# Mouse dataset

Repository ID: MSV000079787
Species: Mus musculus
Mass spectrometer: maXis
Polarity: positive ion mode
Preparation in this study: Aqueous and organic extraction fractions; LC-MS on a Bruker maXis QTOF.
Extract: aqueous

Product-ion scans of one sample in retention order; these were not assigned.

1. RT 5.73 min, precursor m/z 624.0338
622.028,1000 540.004,144 477.987,59 558.015,49 393.969,35 624.030,31 475.991,27 455.986,26

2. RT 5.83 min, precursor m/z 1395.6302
289.091,1000 229.070,779 169.047,414 457.364,327 127.039,300 439.354,238 187.059,181 421.342,130 290.096,124 109.030,107 554.254,99 230.073,94 1365.675,91 211.060,88

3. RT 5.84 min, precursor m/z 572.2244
516.180,1000 554.245,433 534.193,423 570.217,359 517.187,312 535.196,249 552.207,240 536.187,191 518.184,188 555.240,185 537.205,140 481.672,134 556.232,128 500.134,127

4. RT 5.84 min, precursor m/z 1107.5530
439.352,1000 462.267,924 421.341,539 554.242,484 457.368,403 560.261,401 145.045,390 422.354,366 458.372,356 184.154,301 201.123,301 440.366,298 597.391,285 145.063,283

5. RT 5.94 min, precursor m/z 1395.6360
169.050,1000 289.090,876 229.070,565 109.028,495 439.353,365 457.363,360 421.345,331 163.062,253 560.255,253 633.396,228 211.057,197 458.363,184 136.075,182 288.081,182

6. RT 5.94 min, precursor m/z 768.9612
129.101,1000 149.074,675 260.105,638 669.402,466 120.082,439 185.126,379 187.143,374 201.121,359 733.438,357 216.142,352 215.139,350 243.129,347 587.354,333 404.228,301

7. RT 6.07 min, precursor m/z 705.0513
129.101,1000 120.080,577 136.073,481 644.014,470 604.884,448 260.104,437 110.072,429 187.144,413 243.154,317 315.172,314 385.195,314 669.417,314 199.108,309 183.116,298

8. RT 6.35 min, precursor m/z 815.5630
355.261,1000 373.272,750 353.246,550 389.270,307 371.259,296 356.264,226 335.238,221 354.249,203 338.250,183 129.101,178 407.271,150 120.082,136 374.276,132 317.225,118

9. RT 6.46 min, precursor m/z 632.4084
632.409,1000 447.245,401 373.265,295 355.258,269 411.229,198 353.240,170 429.227,162 465.247,151 356.266,143 159.120,139 412.215,136 173.130,115 417.235,113 430.229,113

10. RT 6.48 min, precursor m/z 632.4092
191.179,1000 203.177,755 632.417,603 439.354,594 249.184,419 205.193,378 192.183,366 447.239,311 159.114,288 204.182,255 235.168,245 440.354,232 189.161,217 163.150,205

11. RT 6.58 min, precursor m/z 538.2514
538.247,1000 520.243,353 502.232,281 521.237,141 503.231,133 395.249,111 396.256,98 205.086,95 285.099,93 463.715,92 401.487,89 402.105,88 401.244,85 413.235,85

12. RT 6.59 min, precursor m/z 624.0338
622.028,1000 540.004,117 477.987,49 558.015,36 393.971,34 475.991,31 455.984,25 624.031,23 541.005,20 413.974,20

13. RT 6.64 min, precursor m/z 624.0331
622.028,1000 540.004,119 477.988,41 558.012,38 393.968,26 475.992,26 624.030,26 455.987,25

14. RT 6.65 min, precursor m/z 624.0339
622.027,1000 540.004,128 477.989,49 558.014,39 393.969,38 475.992,27 455.985,25 624.033,24 541.005,22

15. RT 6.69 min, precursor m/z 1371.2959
120.081,1000 129.102,530 136.076,335 110.070,302 266.159,259 258.103,221 687.872,210 695.108,203 854.770,200 191.116,193 489.256,193 659.332,193 366.136,188 694.608,186

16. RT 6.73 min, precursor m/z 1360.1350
120.080,1000 129.102,659 284.123,622 694.359,591 157.133,403 169.094,385 338.147,344 226.155,327 266.164,298 173.096,282 185.124,272 136.075,261 1344.852,254 550.084,249

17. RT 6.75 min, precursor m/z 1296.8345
120.080,1000 129.102,830 136.074,641 235.106,499 157.132,468 306.138,465 282.177,416 550.092,411 555.895,411 245.080,385 524.074,375 888.427,362 141.104,359 103.055,357

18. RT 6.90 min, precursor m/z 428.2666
355.261,1000 356.266,390 411.221,237 159.114,221 145.100,179 245.146,162 373.274,135 393.209,135 255.206,109 213.164,106 412.225,104 357.274,95 209.127,94 337.252,94

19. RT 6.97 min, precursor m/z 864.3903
120.080,1000 129.103,876 159.090,641 136.077,562 110.069,533 169.132,483 130.064,423 211.142,381 240.128,378 187.068,365 130.049,360 654.879,360 245.135,349 183.143,344

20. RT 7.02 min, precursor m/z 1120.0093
244.092,1000 120.082,481 229.082,477 357.138,434 246.107,414 357.173,334 199.107,313 129.101,297 470.223,290 136.075,268 216.099,241 235.106,207 197.128,197 231.099,187

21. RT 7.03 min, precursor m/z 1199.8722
244.093,1000 357.139,693 357.173,582 470.219,428 246.107,399 571.268,375 120.081,359 216.096,355 201.085,332 229.081,305 319.199,285 231.096,271 136.076,248 129.101,246

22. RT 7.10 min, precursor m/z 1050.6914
244.092,1000 120.080,771 246.106,719 357.137,707 199.104,580 136.074,574 235.107,385 245.092,384 229.082,383 431.271,377 528.224,357 187.143,332 458.185,308 216.096,307

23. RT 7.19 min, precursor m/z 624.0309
622.028,1000 540.005,132 477.989,59 558.014,54 393.970,33 455.987,31 475.994,27 413.977,24 624.031,23 351.961,22 415.969,21

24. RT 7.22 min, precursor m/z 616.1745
616.173,1000 557.163,285 558.164,153 614.179,86 499.138,67 498.150,64 447.252,60 555.162,57 556.169,53 539.161,48 179.044,42 319.121,41 439.165,38 559.174,38

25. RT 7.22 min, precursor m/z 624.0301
622.028,1000 540.004,145 477.989,57 475.991,43 558.014,41 624.032,32 393.970,29 455.985,29 331.953,26

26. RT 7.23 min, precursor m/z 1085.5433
423.357,1000 145.049,398 424.361,331 129.101,268 599.380,237 136.076,236 405.355,231 244.091,226 255.218,222 217.195,218 567.402,206 725.417,195 226.115,186 141.021,175

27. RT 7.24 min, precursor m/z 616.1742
616.173,1000 557.160,311 558.164,176 614.173,82 498.148,46 555.169,41 542.224,33 602.183,28 574.205,27 359.216,26 556.166,26 308.079,25 516.235,25 516.741,25

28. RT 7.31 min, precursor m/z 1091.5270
1091.534,1000 507.134,265 129.100,152 120.083,148 423.361,132 161.136,128 944.464,113 445.136,108 226.122,105 145.048,103 101.023,97 768.378,94 816.423,94 298.105,92

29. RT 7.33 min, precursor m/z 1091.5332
1091.530,1000 507.135,190 136.075,132 211.145,131 173.126,121 508.134,96 226.152,94 137.079,91 201.121,91 386.161,91 423.366,91 786.892,91 503.254,88 963.439,85

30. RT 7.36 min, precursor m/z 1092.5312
1092.534,1000 507.133,450 129.103,431 136.076,428 120.082,345 622.028,294 231.119,275 240.131,275 217.130,265 760.867,263 977.547,260 513.235,251 501.287,246 415.229,236

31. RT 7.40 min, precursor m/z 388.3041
388.303,1000 355.260,408 145.098,229 171.113,216 144.100,192 337.251,192 159.117,183 227.146,176 203.144,174 311.216,170 131.086,168 133.097,166 213.157,166 329.235,163

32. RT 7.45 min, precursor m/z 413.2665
413.267,1000 337.196,118 181.047,104 333.188,95 176.082,94 186.122,94 239.012,94 208.885,92 179.071,90 109.099,88 227.067,87 197.091,86 109.065,84 129.104,83

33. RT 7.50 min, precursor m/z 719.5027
136.075,1000 129.102,764 120.082,762 159.091,713 244.089,423 130.066,401 110.072,361 185.088,354 226.119,333 223.081,313 231.115,305 201.125,287 669.658,283 171.111,279

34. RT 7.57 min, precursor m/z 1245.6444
326.170,1000 963.554,918 737.382,800 136.076,744 850.463,734 1034.572,708 741.331,645 542.225,578 454.227,558 525.254,555 211.139,529 315.128,517 183.149,504 314.117,478

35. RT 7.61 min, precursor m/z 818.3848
136.075,1000 120.080,906 159.092,889 129.103,611 183.146,604 259.158,389 238.121,344 357.206,332 201.125,317 202.083,317 292.163,314 168.101,309 403.161,309 555.284,309

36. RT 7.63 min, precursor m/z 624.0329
622.028,1000 540.004,125 477.989,49 558.016,43 393.971,33 475.995,29 624.033,26 455.986,24 415.973,23 413.977,20

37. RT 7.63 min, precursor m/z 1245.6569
737.375,1000 326.168,928 120.080,800 315.125,543 963.542,503 574.326,482 136.078,477 1034.591,466 314.118,433 851.473,419 1035.585,390 211.147,381 460.266,378 454.229,374

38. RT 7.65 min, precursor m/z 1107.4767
136.075,1000 737.384,987 963.553,834 850.468,793 120.080,783 574.315,758 129.101,735 327.175,684 183.146,681 964.559,673 326.168,640 429.187,630 244.092,582 284.197,569

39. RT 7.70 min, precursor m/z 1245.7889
850.462,1000 326.172,876 737.382,739 574.315,722 314.115,700 136.077,666 454.227,625 183.148,551 1034.591,519 851.477,509 242.152,505 1035.591,501 315.128,472 260.192,453

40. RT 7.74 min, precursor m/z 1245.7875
326.170,1000 183.152,922 850.464,704 574.314,667 1034.583,651 741.322,638 129.104,636 737.379,558 525.259,549 851.465,542 454.222,528 314.113,515 244.092,501 738.372,462

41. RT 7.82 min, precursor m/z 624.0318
622.029,1000 540.005,123 558.018,55 477.989,44 393.971,34 624.031,28 475.995,25 455.986,25 541.009,20

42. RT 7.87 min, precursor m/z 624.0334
622.028,1000 540.003,125 477.987,52 558.015,46 624.033,32 393.970,31 475.993,31 455.987,27 541.009,25 413.975,23

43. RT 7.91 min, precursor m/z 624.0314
622.028,1000 540.005,131 477.989,55 558.014,48 455.985,36 475.993,36 624.031,29 393.967,23 541.010,23

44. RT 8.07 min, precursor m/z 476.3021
417.237,1000 104.107,313 418.239,258 476.309,182 335.255,129 146.981,84 419.248,71 449.261,57 431.246,52 436.274,39 124.998,37 301.143,36 279.151,34 162.950,31

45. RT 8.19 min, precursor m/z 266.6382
136.931,1000 184.074,862 162.946,779 112.990,664 104.107,559 180.957,437 118.919,409 154.940,341 192.955,340 124.998,252 198.966,250 163.014,222 135.923,205 131.002,197

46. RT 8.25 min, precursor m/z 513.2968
457.231,1000 104.107,247 311.256,210 184.072,193 146.980,176 458.244,157 121.098,70 476.315,70 513.295,57 362.235,50 413.209,46 461.214,45 483.761,45 460.227,44

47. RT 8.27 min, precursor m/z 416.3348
416.336,1000 133.061,198 144.104,182 355.214,180 373.224,147 154.999,144 331.214,126 191.023,121 112.877,116 184.979,116 194.002,114 96.085,113 230.850,109 409.161,109

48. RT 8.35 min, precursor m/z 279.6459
184.072,1000 125.000,785 162.946,530 180.958,402 136.930,379 118.920,360 104.108,309 240.099,291 166.063,212 192.958,171 240.031,167 198.966,163 181.025,158 154.031,133

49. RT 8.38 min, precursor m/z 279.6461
184.073,1000 162.944,616 124.999,509 136.932,488 118.920,353 104.109,337 166.061,334 240.101,260 181.027,254 192.955,246 180.957,222 112.987,203 121.024,194 154.942,177

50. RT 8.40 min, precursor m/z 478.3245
184.072,1000 337.272,720 478.327,654 104.107,460 125.000,294 240.097,282 181.026,269 306.276,226 338.275,161 166.063,120 185.076,52 263.241,48 109.099,47 307.284,45

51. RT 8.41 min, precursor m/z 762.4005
516.307,1000 546.307,349 391.241,307 136.077,265 276.064,265 188.093,244 152.070,239 220.035,225 517.299,213 122.062,210 393.255,200 184.072,194 129.102,186 518.301,179

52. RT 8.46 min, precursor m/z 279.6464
184.073,1000 136.931,475 104.107,402 162.947,398 112.991,379 180.956,258 118.921,209 192.958,189 154.941,171 125.000,169 166.061,124 198.967,98 210.968,97 135.922,93

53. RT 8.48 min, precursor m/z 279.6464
184.073,1000 162.946,540 112.990,423 136.931,401 104.107,381 180.956,331 192.957,245 198.968,218 125.001,204 118.921,191 210.967,188 154.941,172 131.001,138 166.062,135

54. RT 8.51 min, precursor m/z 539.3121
483.246,1000 104.107,305 146.981,174 337.273,150 484.249,120 184.072,78 502.326,55 539.313,40 337.204,37 473.199,35 240.100,32 319.191,30 503.336,29 359.255,25

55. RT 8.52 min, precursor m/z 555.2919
155.009,1000 184.073,526 313.273,387 98.985,195 314.275,142 104.108,137 239.235,112 431.188,91 317.062,83 496.323,73 157.020,69 449.195,64 450.204,62 95.083,58

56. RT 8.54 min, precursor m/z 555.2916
155.010,1000 184.073,807 313.272,471 98.985,254 449.198,133 467.208,114 239.234,106 104.108,98 136.934,98 401.289,95 241.103,87 314.278,86 154.941,80 240.102,76

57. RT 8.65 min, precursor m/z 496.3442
184.076,1000 104.108,454 496.342,302 125.001,196 185.077,167 313.274,146 478.329,141 258.111,71 166.063,62 479.333,34 105.110,30 314.276,28 186.078,23

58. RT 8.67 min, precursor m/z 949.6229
496.340,1000 497.343,245 184.073,176 104.107,81 478.329,53 498.343,52

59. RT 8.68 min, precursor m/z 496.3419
184.077,1000 104.109,486 496.341,336 125.001,275 185.077,260 313.274,206 478.330,199 258.110,103 166.063,94 479.332,53 105.111,37 314.277,35 186.078,31 419.256,27

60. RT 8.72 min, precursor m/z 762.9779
104.107,1000 515.313,421 184.073,302 459.246,272 762.977,269 515.813,265 518.321,262 478.328,259 496.337,199 485.778,161 313.274,89 516.319,87 519.323,79 105.111,76

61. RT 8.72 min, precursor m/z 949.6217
496.339,1000 497.342,288 184.073,216 104.107,107 498.344,58 478.327,50

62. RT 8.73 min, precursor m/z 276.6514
184.075,1000 136.931,471 125.000,402 118.919,333 112.992,318 192.957,274 162.947,243 131.003,209 104.106,186 166.067,158 154.941,156 198.967,139 181.026,136 149.024,133

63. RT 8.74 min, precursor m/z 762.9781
104.107,1000 515.312,450 459.246,377 515.813,266 762.980,247 518.321,221 478.326,216 496.338,202 184.073,173 313.271,162 516.316,131 240.095,89 105.110,87 485.774,81

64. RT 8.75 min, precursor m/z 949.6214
496.339,1000 497.341,290 184.073,207 104.107,109 478.326,73 498.345,51 479.328,28

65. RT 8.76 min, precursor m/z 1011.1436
518.321,1000 459.248,436 104.107,326 519.323,217 496.339,96 460.252,85 1011.144,66 510.354,51 515.312,49 184.073,34 520.333,32 762.974,28 599.436,21

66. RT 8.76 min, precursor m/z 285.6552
184.073,1000 136.931,583 162.946,494 104.108,446 112.991,416 154.941,281 180.958,265 118.920,250 192.957,244 210.967,226 198.967,173 228.979,132 254.993,131 158.035,124

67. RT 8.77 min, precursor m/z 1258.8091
104.107,1000 518.322,657 1011.144,618 496.335,578 1010.649,478 510.352,318 184.071,312 1011.643,284 519.323,257 497.337,257 515.310,227 105.110,215 459.251,215 1012.141,215

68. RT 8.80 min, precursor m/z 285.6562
184.072,1000 162.948,730 136.930,551 112.992,497 104.107,370 210.968,315 198.967,273 118.920,226 154.941,221 192.956,188 228.974,188 180.958,152 139.032,143 185.077,132

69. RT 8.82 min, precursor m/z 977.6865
482.360,1000 496.339,644 104.107,285 483.360,270 184.074,207 977.688,184 497.342,169 484.367,61 478.326,59 504.342,29 479.331,26 105.109,20 518.322,20

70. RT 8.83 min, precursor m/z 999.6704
518.320,1000 504.340,844 104.106,394 999.672,380 459.249,355 519.326,291 445.267,284 505.343,256 482.360,206 184.073,136 496.343,132 446.269,108 460.251,97 520.330,82

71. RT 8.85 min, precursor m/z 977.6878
496.338,1000 482.361,828 104.107,279 497.341,278 483.361,257 184.072,214 977.687,135 484.361,58 498.343,56 478.326,46 313.271,41 459.252,36 518.318,36 438.296,29

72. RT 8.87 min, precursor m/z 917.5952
480.310,1000 339.289,808 482.359,718 438.295,693 462.296,274 340.292,236 481.312,213 483.360,158 266.283,153 439.298,146 104.107,120 420.283,113 284.292,97 308.292,96

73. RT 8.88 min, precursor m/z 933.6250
496.338,1000 497.343,260 184.073,233 104.107,115 478.326,73 480.341,50 498.345,48 482.355,26 185.074,22

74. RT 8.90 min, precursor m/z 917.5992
480.343,1000 481.346,286 339.288,146 482.353,129 438.297,105 104.107,64 462.296,40 240.098,35 184.074,34 340.292,34 483.357,23 266.283,22

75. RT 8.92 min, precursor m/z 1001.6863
522.355,1000 480.344,909 523.357,285 184.073,246 481.347,225 104.107,197 1001.689,178 482.356,105 504.342,48 524.358,43 240.098,28 518.320,27 520.339,22

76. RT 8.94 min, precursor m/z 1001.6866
522.355,1000 480.344,901 523.358,303 184.073,267 481.347,207 104.107,193 1001.686,177 482.354,105 524.360,62 504.342,53 518.317,37 240.098,34 520.335,32 483.361,24

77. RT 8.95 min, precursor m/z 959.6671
480.344,1000 522.355,635 481.347,296 184.073,183 523.357,169 104.107,134 482.356,106 959.678,69 504.343,37 240.098,31 483.363,25 524.360,22

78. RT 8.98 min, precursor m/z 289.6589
184.072,1000 192.955,372 180.955,330 125.000,319 104.108,293 112.991,290 136.933,283 237.988,279 206.924,263 196.928,197 256.005,194 145.020,176 159.023,173 246.050,172

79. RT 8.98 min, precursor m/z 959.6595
480.343,1000 522.354,445 481.346,194 184.072,183 104.107,169 523.356,168 482.356,101 524.364,60 339.284,56 240.098,39 504.345,36 483.360,26 181.027,24 496.337,22

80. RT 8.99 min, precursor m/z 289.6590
184.073,1000 136.931,458 237.990,383 104.107,321 162.946,308 166.062,305 112.991,282 124.999,269 180.959,253 240.095,227 154.942,222 210.966,217 214.945,209 196.929,202

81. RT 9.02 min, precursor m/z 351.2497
351.248,1000 184.074,132 174.945,130 264.080,109 163.955,106 104.106,99 143.954,99 122.066,92 191.039,92 212.976,91 311.278,89 316.082,89 271.938,84 250.891,81

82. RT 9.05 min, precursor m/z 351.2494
351.247,1000 192.959,162 184.074,150 257.102,126 161.958,112 157.007,111 199.024,111 331.259,109 125.004,105 349.190,105 109.107,104 162.948,100 247.924,99 104.103,97

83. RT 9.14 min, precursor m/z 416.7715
337.202,1000 184.072,649 355.213,554 319.193,376 104.108,242 339.239,137 241.103,123 320.193,113 253.106,112 338.209,110 158.036,105 185.071,103 339.199,99 351.183,99

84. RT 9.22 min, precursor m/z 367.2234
134.102,1000 349.206,993 367.218,951 158.099,768 175.136,768 181.125,690 218.116,683 188.074,599 153.057,584 176.141,542 319.194,542 365.297,535 240.877,479 121.085,465

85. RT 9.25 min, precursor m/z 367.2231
367.221,1000 239.131,895 105.070,721 129.068,702 347.261,652 134.101,646 163.141,633 236.992,584 324.320,522 250.154,497 171.989,478 133.092,472 349.201,472 145.071,447

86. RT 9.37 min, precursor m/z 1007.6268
482.322,1000 341.303,847 483.326,306 464.312,215 342.306,206 524.368,202 421.271,156 310.308,80 526.310,80 184.071,76 465.312,74 480.340,61 343.309,57 216.061,47

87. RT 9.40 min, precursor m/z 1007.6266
524.370,1000 482.322,443 341.305,375 525.372,337 184.072,186 483.322,108 104.106,100 464.312,99 342.307,81 526.375,75 526.311,56 480.341,52 506.362,39 546.350,38

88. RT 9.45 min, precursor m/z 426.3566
426.357,1000 367.281,141 144.101,110 184.075,92 335.188,78 135.114,68 136.930,64 247.240,63 353.201,61 111.116,55 227.121,54 265.251,53 359.241,53 368.286,51

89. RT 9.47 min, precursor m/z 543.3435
487.278,1000 104.107,317 341.305,180 146.981,172 184.073,110 488.281,88 477.231,67 495.238,52 543.341,48 506.361,47 459.218,38 524.365,33 162.949,32 485.264,32

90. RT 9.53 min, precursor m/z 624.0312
622.028,1000 540.006,114 477.987,46 558.017,46 475.992,34 393.969,32 624.032,28 455.987,26

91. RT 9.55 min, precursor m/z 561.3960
561.394,1000 477.224,148 460.223,80 221.088,71 495.233,70 496.242,68 534.249,61 523.234,59 435.796,54 437.813,52 465.252,52 240.100,50 268.020,48 315.891,48
